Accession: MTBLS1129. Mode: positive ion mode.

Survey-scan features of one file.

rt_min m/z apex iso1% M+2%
0.31 124.040 1.8e4 - -
0.31 323.093 1.6e4 - -
0.31 195.993 1.5e4 - -
0.31 258.989 1.5e4 - -
0.31 125.037 1.4e4 - -
0.31 300.077 1.4e4 - -
0.31 265.016 1.1e4 - -
0.31 341.102 1.1e4 - -
0.31 183.964 1.1e4 - -
0.31 73.531 9.6e3 - -
0.31 201.974 9.0e3 - -
0.31 83.014 8.7e3 - -
0.31 159.560 8.6e3 - -
0.31 239.032 7.0e3 - -
0.31 221.023 4.5e3 - -
0.31 82.536 4.3e3 - -
0.31 100.023 4.1e3 - -
0.31 272.943 4.1e3 - -
0.31 398.910 3.9e3 - -
0.31 68.982 3.9e3 - -
0.31 178.120 3.8e3 - -
0.31 164.065 3.6e3 - -
0.31 342.104 1.2e4 - -
0.31 216.950 9.3e3 - -
0.31 282.064 7.5e3 - -
0.31 402.943 4.7e3 - -
0.32 351.052 1.9e4 - -
0.32 309.168 1.1e4 - -
0.32 437.107 2.9e4 - -
0.32 337.170 2.4e4 - -
0.32 390.025 8.4e3 - -
0.33 337.008 2.7e4 - -
0.33 304.895 2.5e4 - -
0.33 189.159 2.5e4 - -
0.33 391.116 2.3e4 - -
0.33 327.053 1.5e4 - -
0.33 178.059 1.3e4 - -
0.33 624.933 6.5e3 - -
0.33 557.949 4.1e3 - -
0.33 387.008 2.7e4 - -
0.33 494.979 2.3e4 - -
0.33 376.974 2.0e4 - -
0.33 200.042 2.0e4 - -
0.33 188.176 1.4e4 - -
0.33 471.136 1.2e4 - -
0.33 662.901 9.8e3 - -
0.33 403.148 8.7e3 - -
0.33 171.148 6.9e3 - -
0.34 196.048 1.6e4 - -
0.34 197.101 1.6e4 - -
0.34 179.089 1.1e4 - -
0.34 539.815 5.8e3 - -
0.34 239.921 2.2e4 - -
0.34 192.998 1.5e4 - -
0.34 180.905 9.9e3 - -
0.34 291.975 7.9e3 - -
0.34 300.974 5.5e3 - -
0.34 394.035 4.9e3 - -
0.35 263.012 8.5e3 - -
0.35 162.955 8.0e3 - -
0.35 203.933 6.6e3 - -
0.35 358.187 3.0e4 13 -
0.35 189.134 2.8e4 - -
0.35 432.223 1.9e4 - -
0.35 348.934 1.8e4 - -
0.35 185.959 1.4e4 - -
0.35 278.987 1.3e4 - -
0.35 157.108 1.3e4 - -
0.35 364.909 1.1e4 - -
0.35 169.985 1.1e4 - -
0.35 353.053 7.2e3 - -
0.35 374.099 6.3e3 - -
0.35 479.957 6.2e3 - -
0.35 385.004 5.9e3 - -
0.35 93.043 5.1e3 - -
0.35 441.853 5.0e3 - -
0.35 151.047 4.9e3 - -
0.35 152.031 4.7e3 - -
0.35 443.067 4.0e3 - -
0.35 457.828 3.9e3 - -
0.35 341.989 3.8e3 - -
0.35 112.086 3.6e3 - -
0.36 137.071 2.5e4 - -
0.36 198.085 1.5e4 - -
0.36 369.027 1.2e4 - -
0.36 124.999 9.7e3 - -
0.36 329.087 7.8e3 - -
0.36 254.017 7.7e3 - -
0.36 311.019 5.9e3 - -
0.36 238.046 5.8e3 - -
0.36 441.182 5.0e3 - -
0.36 305.000 4.3e3 - -
0.36 313.113 4.2e3 - -
0.36 250.093 3.7e3 - -
0.36 298.995 2.4e4 - -
0.36 102.054 1.8e4 - -
0.36 113.070 1.1e4 - -
0.36 304.162 8.0e3 - -
0.36 126.021 7.1e3 - -
0.36 409.000 6.8e3 - -
0.36 115.086 6.6e3 - -
0.36 483.949 5.8e3 - -
0.36 335.075 5.0e3 - -
0.36 489.117 4.8e3 - -
0.36 233.065 4.3e3 - -
0.36 373.034 4.2e3 - -
0.37 283.020 3.1e4 - -
0.37 276.157 1.5e4 - -
0.37 219.047 1.3e4 - -
0.37 381.964 1.1e4 - -
0.37 320.975 1.1e4 - -
0.37 336.950 7.2e3 - -
0.37 234.097 7.1e3 - -
0.37 345.106 5.7e3 - -
0.37 381.081 5.2e3 - -
0.37 419.863 3.7e3 - -
0.37 129.065 2.7e4 - -
0.37 730.244 2.6e4 - -
0.37 746.218 2.6e4 25 12
0.37 203.408 2.4e4 - -
0.37 114.065 2.0e4 - -
0.37 261.104 1.6e4 - -
0.37 310.115 1.2e4 - -
0.38 138.055 2.4e4 - -
0.38 260.053 1.9e4 - -
0.38 584.166 1.1e4 - -
0.38 370.056 1.1e4 - -
0.38 568.191 8.6e3 24 -
0.38 171.148 7.9e3 - -
0.38 386.028 5.1e3 - -
0.38 446.039 4.4e3 - -
0.38 172.107 4.2e3 - -
0.38 228.981 2.2e4 - -
0.38 251.993 7.4e3 - -
0.38 70.064 6.7e3 - -
0.38 369.252 6.0e3 25 -
0.38 326.958 5.4e3 - -
0.38 213.001 5.1e3 - -
0.38 200.024 4.1e3 - -
0.38 705.189 4.1e3 - -
0.39 317.195 1.3e4 - -
0.39 360.225 1.2e4 - -
0.39 363.190 1.1e4 - -
0.39 441.043 9.7e3 - -
0.39 393.042 8.9e3 - -
0.39 415.050 8.7e3 - -
0.39 245.077 8.5e3 - -
0.39 230.097 7.4e3 - -
0.39 425.069 7.1e3 - -
0.39 546.306 6.3e3 - -
0.39 272.173 5.8e3 - -
0.39 314.085 5.3e3 - -
0.39 345.216 5.2e3 - -
0.39 177.008 5.1e3 - -
0.39 358.022 5.0e3 - -
0.39 374.219 4.8e3 - -
0.39 330.061 4.8e3 - -
0.39 357.250 4.4e3 - -
0.40 150.077 2.3e4 - -
0.40 361.184 2.1e4 - -
0.40 327.069 1.6e4 13 -
0.40 188.091 1.5e4 - -
0.40 439.124 1.5e4 - -
0.40 194.048 1.4e4 - -
0.40 431.046 1.2e4 - -
0.40 263.088 1.1e4 - -
0.40 123.055 1.0e4 - -
0.40 136.061 1.0e4 - -
0.40 112.049 9.6e3 - -
0.40 173.091 8.9e3 - -
0.40 141.065 7.2e3 - -
0.40 547.292 6.6e3 - -
0.40 375.219 6.0e3 - -
0.40 324.061 6.0e3 - -
0.40 346.042 5.8e3 - -
0.40 585.206 5.8e3 - -
0.40 303.204 4.8e3 - -
0.40 325.054 4.8e3 - -
0.40 601.179 4.7e3 - -
0.40 125.069 4.4e3 - -
0.40 273.653 4.4e3 - -
0.40 216.032 4.4e3 - -
0.40 187.110 4.3e3 - -
0.40 428.290 3.6e3 - -
0.40 343.701 3.6e3 - -
0.40 423.150 1.4e4 18 -
0.40 189.123 1.3e4 - -
0.40 405.210 1.0e4 - -
0.40 238.039 1.0e4 - -
0.40 275.936 6.8e3 - -
0.40 267.059 6.7e3 - -
0.40 192.160 5.2e3 - -
0.40 332.886 4.0e3 - -
0.40 211.107 3.7e3 - -
0.41 192.031 6.1e3 - -
0.41 368.935 4.7e3 - -
0.41 234.908 4.4e3 - -
0.41 262.130 2.3e4 - -
0.41 193.930 7.8e3 - -
0.41 223.965 4.2e3 - -
0.42 254.011 7.3e3 - -
0.42 290.058 3.7e3 - -
0.42 161.980 1.0e4 - -
0.42 175.255 9.7e3 - -
0.42 279.092 6.9e3 - -
0.42 368.930 4.6e3 - -
0.43 136.931 2.4e4 - -
0.43 316.996 7.1e3 - -
0.44 204.997 5.4e3 - -
0.44 147.112 8.6e3 - -
0.44 406.879 5.4e3 - -
0.44 179.990 4.9e3 - -
0.45 248.958 6.4e3 - -
0.45 192.008 5.1e3 - -
0.45 218.151 4.3e3 - -
0.46 169.035 5.0e3 - -
0.47 270.952 2.4e4 - -
0.47 431.045 9.6e3 15 -
0.47 306.998 1.8e4 - -
0.47 218.983 1.5e4 - -
0.47 232.013 8.2e3 - -
0.47 353.041 5.3e3 - -
0.47 177.021 4.2e3 - -
0.47 297.991 4.0e3 - -
0.48 172.976 1.1e4 - -
0.48 442.922 4.7e3 - -
0.49 313.018 3.8e3 - -
0.50 195.968 1.7e4 - -
0.50 128.950 1.5e4 - -
0.50 128.018 9.7e3 - -
0.50 123.039 4.4e3 - -
0.50 112.006 4.0e3 - -
0.51 154.989 4.0e3 - -
0.51 159.968 5.2e3 - -
0.51 142.976 4.0e3 - -
0.52 192.032 5.1e3 - -
0.52 167.011 4.5e3 - -
0.52 141.000 1.8e4 - -
0.52 77.038 1.7e4 - -
0.52 194.154 1.5e4 - -
0.52 151.035 7.4e3 - -
0.53 202.038 1.9e4 - -
0.53 277.103 1.2e4 - -
0.53 160.133 1.6e4 10 -
0.54 390.987 1.7e4 - -
0.54 181.009 1.1e4 - -
0.54 283.034 7.9e3 - -
0.54 212.957 4.9e3 - -
0.54 105.513 4.2e3 - -
0.54 192.009 2.7e4 - -
0.54 371.113 2.5e4 - -
0.54 139.049 2.4e4 - -
0.54 210.017 2.3e4 - -
0.54 189.122 2.1e4 - -
0.54 248.955 1.8e4 - -
0.54 361.182 1.8e4 13 -
0.54 331.045 1.7e4 - -
0.54 327.067 1.6e4 11 -
0.54 150.980 1.3e4 - -
0.54 269.072 1.3e4 - -
0.54 96.007 1.1e4 - -
0.54 368.991 9.1e3 - -
0.54 211.105 8.6e3 - -
0.54 207.985 7.6e3 - -
0.54 375.008 6.4e3 - -
0.54 209.055 6.2e3 - -
0.54 300.048 5.5e3 - -
0.54 329.029 5.4e3 - -
0.54 376.934 5.2e3 - -
0.54 474.032 5.2e3 - -
0.54 238.014 4.8e3 - -
0.54 380.999 4.7e3 - -
0.54 233.037 4.1e3 - -
0.54 186.113 3.9e3 - -
0.54 415.047 3.7e3 - -
0.55 112.050 1.7e4 - -
0.55 319.008 1.3e4 - -
0.55 324.059 1.0e4 - -
0.55 302.122 5.3e3 - -
0.55 346.035 5.3e3 - -
0.55 192.158 4.9e3 - -
0.55 362.008 4.0e3 - -
0.55 170.012 2.7e4 5 -
0.55 236.070 1.2e4 - -
0.55 220.020 7.7e3 - -
0.56 226.961 2.9e4 - -
0.56 113.962 2.8e4 7 4
0.56 152.001 2.6e4 - -
0.56 110.975 2.4e4 - -
0.56 188.021 1.9e4 - -
0.56 136.024 1.9e4 - -
0.56 128.986 1.9e4 - -
0.56 309.049 1.8e4 9 -
0.56 297.015 1.0e4 - -
0.56 232.116 1.0e4 - -
0.56 173.011 8.2e3 - -
0.56 252.988 7.1e3 - -
0.56 154.034 7.1e3 - -
0.56 316.991 6.7e3 - -
0.56 260.043 5.9e3 - -
0.56 215.092 5.5e3 - -
0.56 244.971 5.0e3 - -
0.56 315.020 4.8e3 - -
0.56 250.125 4.4e3 - -
0.56 210.982 4.3e3 - -
0.56 304.958 4.1e3 - -
0.56 146.995 3.7e3 - -
0.56 110.011 2.9e4 - -
0.56 188.024 1.8e4 - -
0.56 346.997 1.4e4 - -
0.56 145.050 5.2e3 - -
0.56 393.004 5.2e3 - -
0.56 365.008 3.9e3 - -
0.57 439.120 1.2e4 16 10
0.57 172.043 4.6e3 - -
0.57 158.504 4.1e3 - -
0.57 377.026 4.0e3 - -
0.57 337.056 1.8e4 - -
0.57 285.981 1.1e4 - -
0.57 302.970 6.4e3 - -
0.57 96.044 5.4e3 - -
0.57 363.125 4.4e3 - -
0.58 135.028 1.3e4 - -
0.58 87.025 8.9e3 - -
0.58 286.151 4.4e3 - -
0.58 102.055 4.1e3 - -
0.59 313.051 8.6e3 - -
0.59 422.017 5.0e3 42 -
0.59 308.063 4.3e3 - -
0.59 322.045 3.8e3 - -
0.59 300.010 5.7e3 - -
0.59 340.015 4.4e3 - -
0.59 317.537 4.3e3 - -
0.59 460.083 4.1e3 22 -
0.60 409.001 2.9e4 12 -
0.60 193.003 2.8e4 - -
0.60 272.967 2.8e4 - -
0.60 311.032 2.4e4 - -
0.60 156.020 1.3e4 - -
0.60 401.064 7.1e3 - -
0.60 288.028 5.6e3 - -
0.60 177.025 4.0e3 - -
0.60 205.021 2.5e4 - -
0.60 374.027 2.2e4 - -
0.60 237.989 1.7e4 - -
0.60 295.062 1.2e4 - -
0.60 120.017 9.8e3 - -
0.60 108.513 8.1e3 - -
0.60 139.419 7.9e3 - -
0.60 341.057 6.5e3 33 -
0.60 239.006 6.4e3 - -
0.60 94.039 6.2e3 - -
0.60 206.021 5.8e3 - -
0.60 292.001 5.4e3 - -
0.60 88.000 4.8e3 - -
0.60 327.002 4.7e3 - -
0.60 207.019 3.9e3 - -
0.61 120.019 9.9e3 - -
0.61 117.518 9.6e3 - -
0.61 503.057 7.9e3 19 -
0.61 139.988 4.3e3 - -
0.61 258.946 3.7e3 - -
0.62 367.019 2.4e4 14 -
0.62 139.985 3.9e3 - -
0.62 464.993 6.5e3 16 -
0.62 559.048 3.6e3 - -
0.63 358.955 4.4e3 - -
0.64 328.954 1.9e4 - -
0.64 110.008 1.6e4 - -
0.64 321.013 1.2e4 9 -
0.64 229.152 7.9e3 - -
0.64 179.999 7.1e3 - -
0.64 262.130 6.5e3 - -
0.64 222.992 6.1e3 - -
0.64 161.012 4.3e3 - -
0.64 230.983 3.0e4 - -
0.64 276.987 2.4e4 - -
0.64 136.508 1.8e4 - -
0.64 444.986 1.1e4 - -
0.64 189.005 9.9e3 - -
0.64 167.011 6.3e3 - -
0.64 201.956 5.4e3 - -
0.64 274.039 4.9e3 - -
0.64 127.503 4.0e3 - -
0.64 218.151 4.0e3 - -
0.64 122.511 3.8e3 - -
0.65 290.019 2.7e4 10 -
0.65 132.077 2.6e4 - -
0.65 326.996 2.5e4 20 -
0.65 460.956 2.1e4 14 -
0.65 272.007 1.7e4 - -
0.65 145.512 1.4e4 - -
0.65 287.979 1.0e4 - -
0.65 652.980 1.0e4 19 8
0.65 441.981 8.0e3 - -
0.65 319.004 7.8e3 39 -
0.65 113.504 6.7e3 - -
0.65 308.028 6.0e3 - -
0.65 256.030 5.0e3 - -
0.65 248.991 4.7e3 - -
